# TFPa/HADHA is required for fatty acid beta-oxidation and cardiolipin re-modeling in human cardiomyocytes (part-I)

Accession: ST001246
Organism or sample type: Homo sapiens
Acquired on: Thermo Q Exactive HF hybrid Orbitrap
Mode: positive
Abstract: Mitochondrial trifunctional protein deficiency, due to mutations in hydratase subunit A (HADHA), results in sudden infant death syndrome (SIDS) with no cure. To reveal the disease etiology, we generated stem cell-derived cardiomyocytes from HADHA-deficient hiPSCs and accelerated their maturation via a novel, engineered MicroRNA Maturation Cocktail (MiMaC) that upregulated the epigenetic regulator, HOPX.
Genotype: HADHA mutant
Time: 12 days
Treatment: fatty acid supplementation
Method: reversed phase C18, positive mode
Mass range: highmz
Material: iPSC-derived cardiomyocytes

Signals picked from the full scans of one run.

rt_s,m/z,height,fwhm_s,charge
269,1605.581,4.8e4,3,2
269,1220.285,4.7e4,1,-
269,1656.542,4.6e4,4,2
269,1985.834,4.6e4,4,-
269,1698.546,4.5e4,2,2
269,1264.279,4.5e4,1,2
269,1675.993,4.4e4,2,-
269,1629.552,4.4e4,7,1
269,1671.532,4.2e4,6,1
269,1494.055,9.8e4,3,1
269,1272.621,9.0e4,3,1
269,1625.550,7.0e4,3,-
269,1589.025,6.0e4,6,-
269,1620.063,5.4e4,2,-
269,1587.572,5.1e4,1,-
269,1615.031,4.8e4,2,-
269,1685.537,4.5e4,4,-
270,1630.021,5.6e4,4,-
270,1982.843,4.8e4,5,-
270,1539.367,4.3e4,2,-
270,1716.989,4.2e4,2,-
270,1628.099,1.5e5,4,1
270,1656.139,6.3e4,2,-
270,1618.567,5.1e4,2,-
270,1636.020,4.7e4,2,-
270,1678.029,5.5e4,1,-
270,1653.095,9.4e4,5,1
270,1503.060,8.0e4,3,1
270,1689.083,7.3e4,1,-
270,1631.116,6.8e4,5,1
270,1547.027,5.8e4,2,1
270,1670.075,5.1e4,1,-
270,1572.036,5.1e4,1,-
270,1617.556,4.6e4,1,-
270,1669.042,4.5e4,2,-
270,1360.726,4.2e4,2,-
271,1577.077,2.2e5,4,1
271,1627.093,1.9e5,4,-
271,1599.059,1.8e5,5,1
271,1605.113,1.7e5,2,1
271,1527.057,1.6e5,3,1
271,1549.036,1.5e5,2,1
271,1556.103,1.2e5,2,-
271,1852.228,1.2e5,3,1
271,1525.027,8.0e4,2,1
271,1675.074,7.6e4,5,1
271,1826.211,7.0e4,3,-
271,1802.211,1.6e5,2,1
272,1606.098,5.3e4,4,-
272,1827.213,7.0e4,3,-
272,1651.094,7.9e4,4,-
272,1420.045,4.2e4,5,-
273,1828.227,2.1e5,2,1
273,1607.120,6.6e4,2,-
273,1610.121,1.7e5,3,1
273,1541.137,1.1e5,2,-
273,1669.114,1.0e5,3,-
273,1689.102,7.9e4,2,-
273,1549.099,7.6e4,2,-
273,1630.100,7.3e4,2,-
273,1665.097,7.2e4,3,-
273,1677.091,6.6e4,3,1
273,1532.094,6.3e4,2,-
273,1301.772,6.2e4,3,1
273,1667.097,6.1e4,3,-
273,1420.547,6.0e4,5,2
273,1694.123,6.0e4,3,-
273,1655.095,5.8e4,3,-
273,1796.101,5.8e4,2,-
273,1673.086,5.7e4,3,1
273,1698.083,4.8e4,2,1
273,1643.092,4.4e4,3,-
273,1472.085,4.3e4,2,-
273,1691.115,1.6e5,3,1
273,1405.918,4.3e4,2,1
274,1225.716,2.6e5,3,1
274,1219.700,6.7e4,3,1
274,1797.108,4.5e4,2,1
274,1669.136,1.1e5,1,1
274,1713.099,1.0e5,3,1
274,1242.803,6.4e4,3,-
274,1251.755,6.2e5,2,1
274,1550.120,4.5e5,2,1
274,1229.773,1.7e5,3,1
274,1575.110,9.4e4,2,-
274,1644.095,5.7e4,3,-
274,1697.086,4.8e4,3,-
274,1688.085,4.6e4,3,-
275,1579.094,6.4e5,2,1
275,1601.074,2.9e5,2,1
275,1684.090,1.1e5,2,1
275,1707.073,7.5e4,2,1
275,1663.103,5.0e4,2,-
275,1729.057,4.8e4,2,1
275,1985.308,4.4e4,2,1
275,1244.808,4.2e4,3,-
275,1557.113,5.8e5,2,1
275,1572.075,3.0e5,2,1
275,1594.053,1.6e5,2,1
275,1978.279,7.1e4,2,1
275,1522.077,6.6e5,2,1
275,1505.079,6.5e5,3,1
275,1527.056,4.8e5,2,1
275,1499.088,3.3e5,2,-
275,1614.141,3.2e5,2,1
275,1534.086,2.8e5,2,-
275,1553.077,2.7e5,2,1
275,1520.079,2.6e5,5,1
275,1517.059,2.3e5,2,1
275,1533.108,1.9e5,3,-
275,1449.069,1.7e5,2,1
275,1545.080,1.4e5,2,1
275,1638.149,1.2e5,2,-
275,1543.073,1.2e5,2,-
276,1476.099,4.1e5,3,-
276,1464.614,3.9e5,3,1
276,1826.883,3.7e5,2,-
276,1827.385,3.2e5,2,-
276,1491.095,2.8e5,3,-
276,1494.070,2.5e5,2,1
276,1823.887,1.8e5,5,1
276,1471.601,1.2e5,5,-
277,1421.104,6.7e5,3,1
277,1484.121,6.2e5,6,-
277,1559.150,3.3e5,2,-
277,1465.111,3.1e5,3,-
277,1794.900,2.9e5,4,-
277,1441.605,2.6e5,2,2
277,1472.592,1.9e5,7,-
277,1815.388,1.8e5,2,2
277,1771.908,5.7e5,4,1
277,1782.905,5.7e5,4,1
277,1444.621,5.7e5,4,-
277,1406.982,5.7e5,3,3
277,1498.137,4.5e5,4,-
277,1407.983,4.4e5,3,-
277,1806.403,4.2e5,2,-
277,1406.882,4.1e5,3,-
277,1407.408,3.8e5,4,-
277,1788.401,3.7e5,3,1
277,1804.899,3.7e5,3,1
277,1441.072,3.4e5,3,1
277,1434.602,3.4e5,4,1
277,1804.398,3.4e5,4,-
277,1793.393,3.4e5,4,-
277,1419.639,3.3e5,4,-
277,1796.409,2.7e5,4,1
277,1819.894,2.6e5,5,-
277,1800.395,2.5e5,3,-
277,1425.118,2.5e5,2,-
277,1406.823,2.2e5,3,-
277,1796.909,2.1e5,3,2
277,1810.892,2.1e5,4,2
277,1810.396,2.1e5,4,1
277,1798.891,1.5e5,4,1
278,1789.897,2.8e5,3,1
278,1808.402,2.2e5,4,-
278,1897.508,1.3e5,3,-
279,1433.602,5.9e5,4,-
279,1408.350,5.4e5,4,-
279,1770.921,5.2e5,4,-
279,1795.909,4.6e5,4,-
279,1426.119,4.4e5,4,1
279,1794.394,2.9e5,4,1
279,1799.388,2.5e5,3,-
279,1499.140,2.3e5,3,-
279,1817.892,2.0e5,4,-
279,1776.394,1.8e5,4,2
279,1897.846,1.7e5,6,-
279,1663.317,1.6e5,4,-
279,1849.404,1.5e5,4,-
279,1803.389,1.3e5,3,-
279,1814.387,1.2e5,3,-
279,1847.888,7.1e4,5,-
279,1425.619,5.5e5,4,1
279,1497.133,5.4e5,4,-
279,1781.916,4.3e5,4,-
279,1443.617,3.9e5,4,-
279,1459.594,3.8e5,4,1
279,1793.891,3.8e5,2,-
279,1806.902,3.5e5,4,1
279,1788.903,3.2e5,4,-
279,1432.608,3.0e5,4,-
279,1807.397,2.9e5,2,-
279,1424.147,2.9e5,3,-
279,1445.625,2.6e5,3,-
279,1446.103,2.5e5,5,-
279,1786.404,2.5e5,4,-
279,1458.604,1.9e5,3,-
280,1455.616,6.4e5,3,1
280,1493.143,6.3e5,2,1
280,1475.102,4.7e5,3,-
280,1454.612,4.2e5,2,-
280,1872.403,2.4e5,2,-
280,1451.600,2.0e5,4,2
280,1874.869,2.0e5,2,-
280,1462.602,1.6e5,4,-
280,1836.386,9.4e4,5,-
280,1477.111,2.4e5,6,-
280,1526.104,2.4e5,4,1
280,1468.619,1.8e5,2,-
280,1481.601,1.8e5,3,1
280,1520.609,1.5e5,3,-
280,1832.881,1.3e5,2,-
281,1531.115,5.5e5,4,1
281,1557.124,2.2e5,4,-
281,1559.061,1.1e5,3,-
281,1546.111,6.4e5,4,1
281,1560.096,5.5e5,3,1
281,1506.113,4.7e5,3,-
281,1572.124,4.0e5,3,1
281,1584.099,3.3e5,2,1
281,1387.000,2.1e5,2,1
281,1295.780,1.7e5,2,-
281,1579.079,1.6e5,2,-
281,1522.591,1.5e5,2,2
281,1534.581,1.5e5,3,-
281,1634.098,1.4e5,3,1
281,1508.599,1.2e5,3,-
281,1638.134,1.2e5,3,-
281,1470.596,1.2e5,4,-
281,1662.061,1.2e5,2,-
281,1475.573,1.1e5,2,-
281,1575.580,1.1e5,2,-
281,1668.104,9.5e4,2,-
281,1563.571,9.2e4,3,-
281,1914.345,9.0e4,3,-
281,1585.576,8.2e4,3,-
281,1208.771,6.9e4,4,-
281,1963.347,6.1e4,3,-
282,1458.100,6.2e5,4,-
282,1450.086,4.0e5,5,1
282,1518.060,3.9e5,4,1
282,1643.107,3.7e5,4,1
282,1568.073,3.6e5,4,1
282,1530.080,2.9e5,2,-
282,1498.581,2.5e5,3,2
282,1503.053,2.3e5,2,1
282,1570.102,2.2e5,3,-
282,1665.087,2.2e5,3,-
282,1669.128,2.1e5,3,1
282,1485.576,2.1e5,2,-
282,1638.041,2.0e5,3,1
282,1552.050,1.9e5,4,1
282,1462.294,1.8e5,3,-
282,1446.585,1.6e5,3,-
282,1693.125,1.6e5,5,1
282,1536.576,1.6e5,3,1
282,1488.560,1.6e5,2,-
282,1496.597,1.5e5,2,-
282,1422.081,1.5e5,4,1
282,1233.786,1.5e5,3,1
282,1526.575,1.4e5,2,-
282,1547.575,1.4e5,2,-
282,1523.575,1.2e5,3,-
282,1888.839,1.2e5,2,-
282,1598.135,1.0e5,3,-
282,1837.848,9.5e4,3,-
282,1211.807,8.8e4,2,-
282,1912.847,8.5e4,2,-
282,1715.102,8.2e4,2,1
282,1273.798,3.0e5,3,1
282,1492.011,2.4e5,3,-
282,1493.036,2.4e5,2,1
282,1434.552,2.1e5,2,-
282,1473.578,2.1e5,3,2
282,1460.571,1.7e5,2,1
282,1549.567,1.6e5,2,1
282,1511.563,1.4e5,2,1
282,1423.554,1.4e5,2,2
282,1561.565,1.2e5,1,-
282,1463.549,1.2e5,2,-
282,1449.562,8.5e4,2,-
283,1446.058,6.1e5,3,1
283,1615.052,4.1e5,3,1
283,1641.084,2.8e5,3,1
283,1367.058,1.5e5,2,-
283,1663.068,1.5e5,4,1
283,1590.032,4.6e4,3,-
283,1637.055,2.6e5,3,-
283,1413.332,2.4e5,3,-
283,1692.103,9.6e4,3,-
283,1565.553,9.0e4,2,-
283,1565.040,5.5e5,2,1
283,1476.105,5.1e5,7,1
283,1396.307,1.4e5,3,2
283,1541.539,5.1e4,3,-
284,1428.041,5.1e5,3,1
284,1587.037,4.3e5,3,1
284,1425.071,3.4e5,4,-
284,1535.151,2.5e5,2,-
284,1210.812,1.8e5,4,1
284,1586.045,1.5e5,2,-
284,1444.075,1.4e5,2,-
284,1632.053,1.2e5,4,-
284,1826.145,9.1e4,2,-
285,1600.056,1.6e5,3,-
285,1629.085,1.6e5,4,-
285,1527.033,1.4e5,2,-
285,1802.142,1.3e5,4,-
285,1581.024,1.2e5,3,1
285,1742.130,1.1e5,2,-
285,1505.163,9.0e4,2,-
285,1458.175,8.8e4,2,-
285,1648.079,6.5e5,2,-
285,1559.050,5.6e5,2,1
285,1439.824,5.4e5,3,1
285,1671.063,4.1e5,2,-
285,1718.050,4.1e5,3,1
285,1601.063,3.1e5,3,-
285,1226.807,2.9e5,5,1
285,1597.049,2.4e5,2,1
285,1822.115,2.1e5,3,1
285,1694.049,1.9e5,2,-
285,1205.749,1.9e5,2,-
285,1537.167,1.9e5,2,-
285,1417.840,1.8e5,3,1
285,1685.085,1.5e5,3,-
285,1646.044,1.4e5,2,1
285,1551.040,1.3e5,3,-
285,1634.073,1.3e5,3,-
285,1740.044,1.2e5,2,-
285,1670.045,1.2e5,2,-
285,1274.793,1.1e5,2,-
285,1296.781,1.1e5,2,-
285,1608.155,1.0e5,2,-
285,1585.159,9.7e4,3,-
285,1795.086,9.1e4,2,-
285,1659.071,8.9e4,5,1
285,1741.013,7.5e4,2,-
285,1605.072,7.3e4,3,-
285,1285.782,6.5e4,2,-
285,1555.100,6.3e4,5,-
286,1745.078,4.1e5,3,-
286,1722.090,3.3e5,3,-
286,1768.058,2.5e5,3,-
286,1770.077,1.6e5,2,1
286,1259.798,1.4e5,4,1
286,1525.026,1.3e5,2,-
286,1281.781,1.1e5,3,1
286,1744.058,1.1e5,3,-
286,1666.177,9.9e4,3,-
286,1474.103,9.5e4,3,-
286,1224.790,9.5e4,5,1
286,1664.145,9.3e4,3,-
286,1718.558,9.0e4,2,1
286,1522.119,4.5e5,3,1
286,1568.077,3.9e5,2,-
286,1487.082,2.3e5,2,-
287,1454.057,3.4e5,3,-
287,1818.080,1.7e5,3,-
287,1813.072,7.8e4,2,-
287,1498.121,4.7e5,2,-
287,1534.115,3.9e5,2,-
287,1594.087,3.5e5,3,-
287,1465.313,3.0e5,3,-
287,1719.140,2.9e5,2,1
287,1502.115,2.7e5,4,1
287,1741.126,2.4e5,6,1
287,1500.123,2.2e5,3,-
287,1745.156,2.1e5,2,-
287,1420.040,1.4e5,3,1
287,1688.112,1.2e5,2,1
287,1557.106,1.2e5,3,-
287,1703.110,1.1e5,3,-
287,1667.177,8.4e4,4,-
287,1388.847,5.2e4,2,-
288,1457.058,2.9e5,3,1
288,1242.799,2.1e5,3,1
288,1559.134,1.4e5,3,-
288,1767.145,4.7e5,4,1
288,1209.798,7.9e4,2,-
289,1640.161,4.0e5,5,-
289,1615.151,3.5e5,8,-
289,1654.094,1.5e5,3,-
289,1583.122,1.1e5,3,-
289,1553.132,1.0e5,2,-
290,1574.148,6.7e5,3,1
290,1635.087,6.5e5,4,-
290,1512.147,4.9e5,3,-
291,1485.140,4.0e5,3,1
292,1446.051,4.2e5,4,-
292,1575.620,3.8e5,3,1
292,1961.383,5.0e5,4,-
292,1502.114,5.0e5,6,-
292,1973.378,4.7e5,4,-
292,1210.807,4.5e5,4,-
292,1471.035,4.3e5,1,-
292,1948.871,4.2e5,2,-
293,1542.244,3.4e5,3,-
294,1463.152,6.2e5,4,-
294,1961.879,4.4e5,3,1
294,1986.389,2.7e5,2,-
294,1987.397,6.4e5,2,-
294,1513.091,6.0e5,2,-
294,1974.892,6.0e5,5,1
294,1987.892,4.4e5,5,-
294,1568.602,4.4e5,4,-
295,1974.387,6.7e5,3,1
295,1943.403,5.8e5,4,-
